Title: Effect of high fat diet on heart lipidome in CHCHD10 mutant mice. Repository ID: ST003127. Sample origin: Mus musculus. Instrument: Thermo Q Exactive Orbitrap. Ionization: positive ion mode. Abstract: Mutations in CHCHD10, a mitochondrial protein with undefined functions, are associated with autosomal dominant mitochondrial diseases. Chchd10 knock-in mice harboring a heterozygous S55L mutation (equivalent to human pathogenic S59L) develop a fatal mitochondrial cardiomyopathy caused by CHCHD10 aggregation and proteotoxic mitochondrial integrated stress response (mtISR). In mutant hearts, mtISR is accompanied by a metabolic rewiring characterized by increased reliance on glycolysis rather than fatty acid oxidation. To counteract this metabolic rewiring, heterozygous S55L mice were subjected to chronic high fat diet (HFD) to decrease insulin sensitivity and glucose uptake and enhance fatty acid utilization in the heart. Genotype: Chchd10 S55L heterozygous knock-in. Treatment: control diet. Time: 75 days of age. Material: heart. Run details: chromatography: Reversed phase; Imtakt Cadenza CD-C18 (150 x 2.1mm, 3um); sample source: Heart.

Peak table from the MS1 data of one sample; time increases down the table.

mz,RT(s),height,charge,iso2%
722.568,945,2.8e5,-,-
778.537,946,6.0e6,1,-
754.550,946,1.9e6,-,-
746.511,946,1.4e6,-,-
813.500,946,1.0e6,1,-
819.510,946,7.1e5,-,-
623.502,946,4.0e5,1,-
896.559,946,3.5e5,-,-
792.574,947,6.5e6,1,-
797.529,947,5.8e6,1,11
775.547,947,4.9e6,1,-
892.569,947,1.8e6,1,-
794.508,947,1.4e6,-,-
776.522,947,1.2e6,-,-
811.532,947,7.5e5,-,-
891.640,947,3.6e5,-,-
714.539,947,2.7e5,1,-
832.518,949,1.2e6,-,-
767.534,949,8.6e5,-,-
833.505,949,6.1e5,-,-
832.477,949,4.9e5,-,-
858.529,949,4.0e5,-,-
734.577,949,3.3e5,1,-
786.601,949,3.3e5,-,-
802.594,949,2.9e5,-,-
790.536,950,3.8e6,1,-
939.543,950,1.1e6,1,-
812.517,950,5.0e5,-,-
922.551,950,3.6e5,-,-
870.538,951,3.4e6,1,23
766.572,951,2.0e6,1,-
890.635,951,5.5e5,-,-
898.552,951,3.5e5,-,-
611.540,951,3.3e5,-,-
690.541,951,3.1e5,-,-
738.505,952,6.4e6,1,-
832.666,952,1.4e6,-,-
760.486,952,1.1e6,-,-
754.617,952,5.7e5,-,-
786.531,952,3.6e5,-,-
732.544,952,3.0e5,-,-
913.525,953,2.3e6,1,30
820.583,953,6.2e5,-,-
866.629,953,3.6e5,-,-
896.534,954,1.1e6,-,-
918.587,954,8.4e5,-,-
929.502,954,4.4e5,-,-
890.524,956,7.8e5,-,-
462.146,957,1.8e6,1,28
791.576,957,1.7e6,-,-
961.671,957,1.0e6,1,-
919.590,958,7.2e5,-,-
445.120,959,1.9e6,1,-
829.054,959,1.9e6,1,-
826.041,959,1.2e6,-,-
589.519,959,9.3e5,-,-
866.574,959,7.9e5,-,-
863.557,959,7.8e5,-,-
422.762,959,6.4e5,-,-
817.559,960,1.4e6,2,-
841.557,960,1.1e6,-,-
742.560,961,6.7e6,1,-
790.573,961,3.0e6,-,-
569.541,961,2.0e6,-,-
864.620,962,1.1e6,-,-
896.566,964,1.4e6,-,-
741.553,964,5.0e5,-,-
883.533,965,1.3e6,-,-
601.519,966,3.2e6,1,14
857.576,966,6.3e5,-,-
850.607,966,5.8e5,-,-
924.269,966,5.6e5,-,-
878.575,967,3.3e6,1,-
872.538,967,8.6e5,-,-
816.590,967,7.2e5,-,-
865.624,967,5.6e5,-,-
747.510,967,4.4e5,-,-
651.534,968,6.9e6,1,14
764.557,968,5.8e6,1,-
911.561,968,3.5e6,1,26
933.545,968,3.3e6,1,26
861.544,968,1.6e6,1,-
480.550,968,9.6e5,1,-
955.524,968,5.4e5,-,-
340.357,968,4.4e5,-,-
777.534,968,4.2e5,-,-
762.503,969,6.0e6,1,-
716.559,969,1.2e6,1,-
599.502,969,1.0e6,1,-
337.273,969,2.8e5,-,-
802.595,971,5.5e5,-,-
949.512,971,5.3e5,-,-
786.533,971,3.7e5,-,-
778.478,972,1.2e6,1,26
922.581,972,1.2e6,1,-
776.582,972,8.3e5,1,-
786.502,972,7.7e5,-,-
696.495,972,6.1e5,1,-
904.589,973,4.4e6,1,18
627.534,973,4.0e6,1,-
